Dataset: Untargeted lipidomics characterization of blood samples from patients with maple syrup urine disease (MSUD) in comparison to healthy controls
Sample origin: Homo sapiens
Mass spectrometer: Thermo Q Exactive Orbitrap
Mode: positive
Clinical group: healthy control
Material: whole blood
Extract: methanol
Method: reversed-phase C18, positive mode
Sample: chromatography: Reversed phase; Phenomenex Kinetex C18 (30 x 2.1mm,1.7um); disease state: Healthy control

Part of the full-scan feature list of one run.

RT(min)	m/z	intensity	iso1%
4.76	256.1845	1.3e5	-
4.76	360.1505	1.0e5	-
4.76	332.3316	9.2e4	-
4.76	340.1244	9.2e4	-
4.76	430.3896	6.9e4	-
4.76	304.3002	6.2e4	-
4.76	402.3585	3.9e4	-
4.76	591.3881	3.7e4	-
4.76	547.3612	3.4e4	-
4.76	635.4138	3.3e4	-
4.76	679.4394	3.1e4	-
4.76	326.3785	3.0e4	-
4.76	212.1971	3.0e4	-
4.76	550.6291	2.6e4	-
4.76	668.6189	1.9e4	-
4.76	148.0971	1.6e4	-
4.78	200.0598	2.5e5	-
4.78	261.1813	2.4e5	-
4.78	139.9881	2.3e5	-
4.78	260.1175	2.0e5	-
4.78	235.2384	1.8e5	-
4.78	200.9970	1.8e5	-
4.78	181.0147	1.7e5	-
4.78	219.0908	1.6e5	-
4.78	361.0537	1.3e5	-
4.78	249.2541	1.1e5	-
4.78	365.1062	9.8e4	-
4.78	202.0928	9.5e4	-
4.78	279.1484	9.5e4	-
4.78	141.9837	9.2e4	-
4.78	218.0326	9.1e4	-
4.78	246.1379	7.7e4	-
4.78	199.9994	7.6e4	-
4.78	181.0288	7.5e4	-
4.78	260.1544	6.7e4	-
4.78	261.1552	6.6e4	-
4.78	150.1281	6.5e4	-
4.78	241.0864	6.3e4	-
4.78	183.0103	5.2e4	-
4.78	443.3349	4.8e4	-
